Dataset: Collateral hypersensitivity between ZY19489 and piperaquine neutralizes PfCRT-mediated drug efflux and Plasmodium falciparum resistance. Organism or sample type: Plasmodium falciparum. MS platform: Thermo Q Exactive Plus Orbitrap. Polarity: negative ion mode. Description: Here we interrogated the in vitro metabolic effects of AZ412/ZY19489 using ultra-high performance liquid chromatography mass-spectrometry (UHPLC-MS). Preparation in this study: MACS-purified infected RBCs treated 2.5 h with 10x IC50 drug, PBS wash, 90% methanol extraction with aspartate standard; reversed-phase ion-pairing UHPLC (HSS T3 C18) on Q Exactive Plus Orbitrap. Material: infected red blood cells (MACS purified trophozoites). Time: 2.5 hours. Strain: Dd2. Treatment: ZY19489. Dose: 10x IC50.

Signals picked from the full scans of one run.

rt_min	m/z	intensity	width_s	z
15.20	319.213	5.8e5	5	1
15.20	247.117	4.6e5	8	1
15.20	272.117	4.5e5	7	1
15.20	202.113	3.5e5	9	1
15.20	326.202	1.7e5	5	-
15.20	358.224	1.5e5	9	-
15.20	333.192	1.3e5	9	-
15.20	316.124	1.2e5	7	-
15.20	317.120	1.1e5	7	-
15.20	287.129	1.1e5	8	-
15.20	271.120	1.1e5	8	-
15.20	217.125	8.6e4	8	-
15.20	245.120	7.9e4	11	-
15.20	293.119	7.7e4	8	-
15.21	388.271	6.1e5	8	1
15.21	264.131	2.7e5	8	-
15.21	246.120	2.4e5	8	-
15.21	248.116	1.5e5	8	-
15.21	392.266	9.0e4	7	-
15.21	317.197	7.0e4	6	-
15.23	159.106	2.0e5	2	-
15.23	159.118	1.4e5	5	-
15.23	357.049	1.4e5	6	-
15.23	315.182	1.1e5	6	-
15.24	242.140	2.7e5	26	1
15.24	263.112	2.7e5	9	-
15.24	167.071	2.3e5	6	-
15.24	384.240	2.2e5	6	1
15.24	139.077	1.7e5	14	-
15.24	239.090	1.6e5	9	-
15.24	401.339	1.2e5	47	-
15.24	262.115	1.2e5	9	-
15.24	242.213	9.4e4	14	-
15.24	113.097	9.2e4	8	-
15.24	316.213	8.2e4	18	-
15.25	165.019	5.6e5	2	-
15.25	261.096	2.9e5	7	-
15.25	224.129	2.8e5	8	1
15.25	214.145	2.3e5	23	1
15.25	219.087	2.2e5	23	-
15.25	386.255	2.1e5	9	1
15.25	294.170	1.4e5	15	-
15.25	260.100	1.3e5	6	-
15.25	200.986	9.0e4	5	-
15.25	260.106	7.1e4	6	-
15.27	264.137	3.5e5	14	1
15.27	131.071	2.6e5	11	-
15.27	258.135	2.0e5	16	1
15.27	180.103	1.0e5	34	-
15.28	198.114	3.7e5	35	-
15.28	284.223	1.1e5	16	-
15.28	238.072	7.3e4	5	-
15.31	186.077	3.5e5	12	1
15.31	345.276	2.4e5	9	-
15.31	496.027	1.7e5	6	-
15.31	342.045	1.4e5	6	-
15.31	272.117	1.1e5	9	-
15.32	143.108	4.1e5	10	1
15.32	302.052	3.8e5	6	1
15.32	203.093	1.9e5	7	-
15.32	212.129	1.2e5	76	-
15.33	169.062	1.2e5	8	-
15.33	204.124	8.8e4	18	-
15.33	357.142	7.6e4	6	-
15.33	274.130	7.5e4	16	-
15.34	286.130	8.1e4	8	-
15.35	453.213	1.3e5	6	-
15.36	457.245	6.2e5	5	1
15.36	455.229	3.4e5	6	1
15.36	481.084	3.0e5	6	1
15.36	385.187	2.8e5	6	1
15.36	303.193	1.6e5	13	-
15.36	495.081	1.2e5	7	-
15.36	603.262	1.0e5	4	-
15.36	191.020	7.2e4	5	-
15.36	214.109	7.2e4	19	-
15.37	123.624	2.8e5	6	-
15.37	212.093	1.5e5	13	-
15.37	360.130	1.4e5	6	-
15.37	374.255	1.3e5	8	-
15.37	395.111	1.2e5	6	-
15.37	439.159	1.2e5	6	-
15.37	344.136	8.9e4	6	-
15.37	683.167	8.2e4	5	-
15.37	305.197	7.5e4	6	-
15.37	387.166	7.4e4	5	-
15.38	443.229	6.4e5	5	1
15.38	323.131	2.3e5	6	1
15.38	480.088	7.2e4	5	-
15.39	170.119	3.8e5	56	1
15.39	191.093	3.4e5	12	-
15.39	191.090	1.4e5	7	-
15.39	450.083	1.2e5	5	-
15.39	227.090	1.1e5	7	-
15.39	313.183	7.8e4	4	-
15.39	337.147	6.8e4	6	-
15.40	442.209	6.5e5	4	1
15.40	251.112	3.1e5	8	1
15.40	189.094	1.9e5	8	-
15.40	166.087	1.6e5	11	-
15.40	197.082	1.5e5	11	-
15.40	130.944	1.4e5	15	-
15.40	235.097	1.1e5	6	-
15.40	259.097	1.0e5	7	-
15.40	127.001	8.5e4	57	-
15.40	258.208	8.5e4	10	-
15.40	357.204	8.2e4	5	-
15.40	243.124	8.2e4	11	-
15.40	153.092	7.4e4	11	-
15.41	250.115	1.4e5	8	-
15.41	184.134	1.1e5	13	-
15.41	152.072	9.1e4	11	-
15.41	196.098	7.5e4	43	-
15.43	228.161	3.3e5	340	1
15.43	226.070	1.5e5	7	-
15.43	116.072	1.0e5	8	-
15.43	230.140	9.8e4	13	-
15.44	186.114	4.4e5	10	1
15.44	153.016	3.8e5	46	-
15.44	152.019	3.0e5	46	-
15.44	215.093	1.9e5	7	1
15.44	181.123	1.7e5	7	-
15.44	157.051	1.0e5	8	-
15.44	257.151	7.2e4	10	-
15.45	290.198	7.3e4	13	-
15.46	234.090	7.5e4	29	-
15.47	188.093	2.4e5	6	-
15.47	261.135	1.3e5	7	-
15.49	168.103	3.4e5	6	1
15.49	304.553	2.0e5	6	-
15.49	230.103	1.1e5	4	-
15.49	632.096	7.6e4	7	-
15.50	240.124	8.8e4	43	-
15.51	328.250	1.0e5	11	-
15.54	503.960	3.1e5	6	1
15.54	657.942	2.5e5	6	1
15.56	354.923	6.7e4	7	-
15.57	359.125	1.1e5	6	1
15.58	579.028	3.3e5	6	1
15.59	333.112	3.0e5	10	1
15.60	343.140	5.9e5	9	1
15.60	495.081	6.7e4	8	1
15.61	627.123	3.8e5	5	1
15.61	481.085	1.1e5	8	1
15.63	323.131	8.9e4	9	1
15.64	543.966	1.9e5	5	1
15.64	300.218	9.6e4	8	1
15.65	697.948	9.0e4	6	1
15.65	496.989	7.3e4	5	-
15.67	303.193	2.6e5	12	1
15.67	418.956	7.2e4	6	-
15.68	286.166	2.8e5	14	1
15.68	388.945	2.3e5	5	1
15.68	462.898	1.1e5	9	-
15.69	787.943	2.0e5	5	1
15.71	534.197	8.8e4	6	1
15.72	552.893	5.0e5	6	1
15.72	362.920	2.5e5	6	1
15.72	796.871	1.9e5	4	1
15.72	706.876	1.6e5	5	1
15.72	290.948	1.1e5	6	-
15.72	878.073	9.4e4	4	1
15.72	538.897	8.0e4	5	-
15.72	364.877	7.9e4	5	-
15.73	402.995	1.5e5	6	1
15.73	770.903	1.4e5	5	1
15.73	264.982	1.4e5	2	-
15.73	264.919	1.3e5	4	-
15.74	264.946	2.4e5	6	-
15.74	580.929	8.3e4	7	1
15.75	658.926	2.6e5	7	1
15.75	264.961	1.6e5	5	-
15.75	508.977	9.0e4	6	-
15.75	523.168	8.0e4	6	1
15.76	282.148	3.8e5	11	1
15.76	504.944	3.4e5	7	1
15.78	350.180	9.7e4	7	1
15.78	306.192	7.0e4	15	1
15.82	771.948	5.8e5	8	1
15.82	744.084	2.9e5	5	1
15.82	784.150	1.1e5	6	1
15.84	506.004	1.2e5	10	1
15.84	357.276	1.0e5	11	1
15.84	314.234	8.5e4	8	1
15.85	703.935	1.2e5	11	1
15.85	274.130	6.9e4	8	-
15.86	646.882	1.5e5	6	-
15.86	621.930	1.3e5	6	1
15.87	524.961	4.7e5	5	1
15.87	778.460	2.0e5	5	1
15.87	525.462	1.1e5	6	2
15.87	418.245	8.0e4	5	1
15.87	778.962	7.6e4	5	2
15.87	426.023	7.4e4	6	-
15.87	533.948	7.3e4	5	1
15.87	531.984	6.7e4	8	-
15.88	603.956	6.5e5	6	1
15.88	620.426	2.4e5	6	1
15.88	264.137	1.2e5	14	1
15.88	532.443	8.9e4	8	1
15.88	513.973	7.8e4	8	1
15.89	620.928	7.1e4	7	-
15.89	734.864	3.8e5	9	1
15.89	987.977	9.0e4	5	1
15.90	366.928	1.4e5	8	-
15.93	293.140	8.4e4	8	1
15.93	502.966	7.9e4	7	-
15.95	411.396	8.6e4	11	1
15.95	313.130	8.3e4	8	1
15.95	373.151	8.2e4	8	1
16.00	392.264	2.0e5	7	1
16.00	391.268	8.8e4	7	1
16.03	266.104	6.7e4	7	1
16.04	415.355	2.3e5	14	1
16.08	347.256	1.2e5	10	1
16.08	343.261	8.7e4	16	1
16.09	361.271	4.2e5	10	1
16.09	337.227	8.0e4	10	1
16.09	254.067	7.5e4	5	1
16.12	300.255	1.7e5	23	-
16.13	256.229	2.9e5	9	1
16.13	428.132	1.0e5	9	2
16.22	343.140	2.2e5	7	1
16.22	333.112	1.0e5	6	1
16.27	652.212	2.2e5	7	1
16.28	272.114	2.5e5	7	1
16.34	260.187	1.0e5	20	1
16.35	340.261	7.4e4	8	1
16.36	371.060	5.9e5	6	1
16.37	270.208	2.2e5	10	1
16.37	356.209	1.5e5	9	1
16.38	399.323	2.4e5	12	1
16.38	385.308	1.3e5	10	1
16.38	300.218	9.9e4	14	-
16.41	262.038	3.5e5	9	-
16.41	270.135	1.5e5	9	1
16.41	254.213	1.3e5	9	1
16.41	268.229	1.0e5	9	1
16.44	261.042	2.2e5	16	-
16.44	382.224	9.1e4	6	1
16.44	475.355	7.2e4	6	1
16.45	293.080	2.4e5	5	1
16.45	263.035	2.3e5	17	-
16.45	364.214	2.1e5	6	1
16.45	302.198	2.0e5	11	1
16.45	378.229	8.8e4	5	1
16.45	306.045	8.7e4	18	-
16.45	260.046	7.5e4	17	-
16.45	309.135	6.7e4	7	1
16.46	298.239	1.2e5	10	1
16.48	428.132	6.8e4	8	2
16.49	256.120	7.6e4	32	-
16.49	292.139	7.2e4	7	-
16.49	260.151	7.2e4	28	-
16.50	397.308	1.6e5	9	1
16.50	316.141	1.2e5	10	-
16.52	284.224	1.0e5	17	1
16.57	415.319	9.5e4	12	1
16.57	273.182	7.6e4	9	1
16.58	250.182	9.5e4	8	1
16.60	594.005	1.3e5	7	1
16.60	358.224	1.2e5	16	1
16.60	285.255	1.0e5	12	1
16.61	515.407	6.7e4	8	1
16.63	432.261	8.6e4	7	1
16.64	319.213	6.9e5	6	1
16.64	388.271	1.7e5	10	1
16.64	341.195	9.8e4	6	1
16.64	316.124	9.0e4	8	-
16.64	317.120	9.0e4	8	1
16.64	357.049	8.5e4	8	1
16.65	273.113	4.5e5	8	1
16.65	265.127	4.1e5	10	1
16.65	272.117	3.2e5	8	1
16.65	327.199	2.9e5	6	1
16.65	264.131	2.0e5	10	1
16.65	333.192	9.5e4	9	1
16.65	271.121	8.5e4	8	-
16.65	326.203	6.9e4	5	1
16.66	287.129	7.7e4	9	-
16.68	517.423	1.6e5	7	1
16.68	446.349	7.9e4	6	1
16.69	535.085	3.5e5	7	2
16.70	296.187	2.7e5	9	1
16.71	392.265	1.2e5	12	1
16.74	261.135	1.3e5	8	1
16.75	395.292	6.7e4	12	1
16.76	256.156	1.5e5	9	1
16.77	360.182	1.7e5	9	1
16.77	359.186	1.2e5	10	1
16.77	300.218	1.1e5	10	1
16.77	272.168	7.9e4	15	-
16.77	292.177	6.8e4	10	1
16.78	282.148	3.0e5	9	1
16.82	387.287	7.6e4	10	1
16.83	264.245	6.7e4	13	1
16.84	300.182	8.4e4	11	1
16.84	263.153	7.0e4	10	1
16.85	287.198	3.6e5	14	1
16.88	268.229	1.7e5	20	1
16.92	393.290	7.7e4	22	1
16.93	357.313	4.7e5	25	1
16.97	259.167	3.4e5	14	1
16.98	808.120	2.1e5	7	1
16.99	359.126	1.6e5	7	1
17.01	279.107	6.7e4	7	-
17.05	413.339	9.9e4	16	1
17.10	317.158	3.5e5	9	1
17.10	294.133	1.3e5	9	1
17.10	459.309	7.2e4	9	1
17.12	634.322	6.3e5	9	1
17.13	302.198	3.2e5	14	1
17.13	326.198	1.8e5	10	1
17.21	355.261	3.8e5	9	1
17.21	345.276	1.6e5	14	1
17.22	285.255	1.9e5	14	-
17.22	258.135	1.5e5	12	1
17.29	254.140	3.9e5	7	1
17.29	268.119	2.3e5	6	1
17.29	401.339	1.0e5	17	1
17.30	392.264	1.6e5	7	1
17.31	391.268	8.3e4	7	1
17.32	404.287	8.0e4	11	-
17.33	405.283	6.7e5	8	-
17.35	434.272	7.4e4	8	1
17.35	382.258	7.1e4	8	1
17.36	268.192	1.1e5	9	1
17.36	250.182	7.8e4	9	1
17.36	459.381	7.8e4	6	1
17.37	317.245	2.3e5	7	1
17.37	503.388	7.9e4	7	1
17.38	763.365	7.4e4	6	1
17.40	529.423	1.3e5	7	1
17.41	324.255	2.2e5	8	1
17.42	403.282	1.3e5	5	-
17.42	303.193	8.5e4	12	1
17.43	362.178	8.8e4	8	-
17.43	388.271	8.1e4	9	1
17.45	274.166	6.9e5	8	1
17.45	342.229	3.3e5	9	1
17.45	264.138	2.7e5	8	1
17.46	310.239	6.2e5	7	1
17.46	282.208	1.9e5	12	1
17.46	499.413	1.6e5	7	1
17.47	429.371	1.2e5	12	1
17.47	636.200	7.8e4	5	1
17.49	332.262	2.1e5	13	1
17.49	351.266	1.2e5	10	1
17.49	375.273	8.1e4	12	1
17.50	376.269	1.6e5	12	1
17.52	284.224	6.7e5	8	1
17.52	261.135	1.7e5	7	1
17.53	660.246	1.7e5	7	1
17.56	892.408	3.1e5	7	1
17.58	256.120	2.4e5	8	1
17.58	445.700	1.5e5	7	2
17.58	483.418	7.2e4	6	1
17.60	258.171	1.7e5	14	1
17.60	252.125	1.5e5	7	1
17.60	357.240	1.1e5	9	1
17.61	278.177	3.7e5	16	1
17.61	350.921	2.1e5	57	-
17.61	316.141	1.1e5	7	1
17.61	254.104	7.3e4	7	1
17.64	334.186	1.2e5	7	1
17.65	270.135	4.0e5	13	1
17.65	271.240	1.6e5	9	1
17.65	331.261	1.1e5	10	-
17.68	258.135	4.0e5	9	1
17.68	385.308	2.7e5	8	1
17.68	375.279	2.2e5	8	1
17.68	339.302	2.1e5	9	1
17.68	397.308	2.0e5	17	1
17.70	274.130	1.2e5	7	1
17.71	359.256	2.0e5	13	1
17.71	332.209	1.1e5	8	1
17.71	286.203	6.7e4	10	-
17.73	250.182	3.4e5	7	1
17.73	288.146	2.4e5	6	1
17.73	277.193	9.2e4	8	1
17.74	321.183	1.1e5	7	1
17.74	289.128	1.0e5	6	-
17.75	338.198	2.2e5	6	1
17.75	269.188	1.0e5	13	1
17.75	379.297	9.6e4	7	1
17.76	293.140	2.9e5	7	1
17.76	273.171	6.9e4	8	-
17.78	529.014	2.6e5	6	1
17.78	264.034	9.0e4	63	-
17.78	435.053	8.5e4	6	1
17.78	333.153	7.3e4	6	-
17.79	318.154	4.4e5	6	1
17.79	317.158	1.9e5	6	1
17.79	334.150	1.6e5	6	1
17.79	294.133	7.9e4	6	-
17.79	375.031	6.8e4	6	-
17.80	439.282	2.5e5	5	1
17.80	455.277	1.0e5	5	1
17.80	422.303	7.4e4	5	1
17.81	253.156	1.1e5	8	-
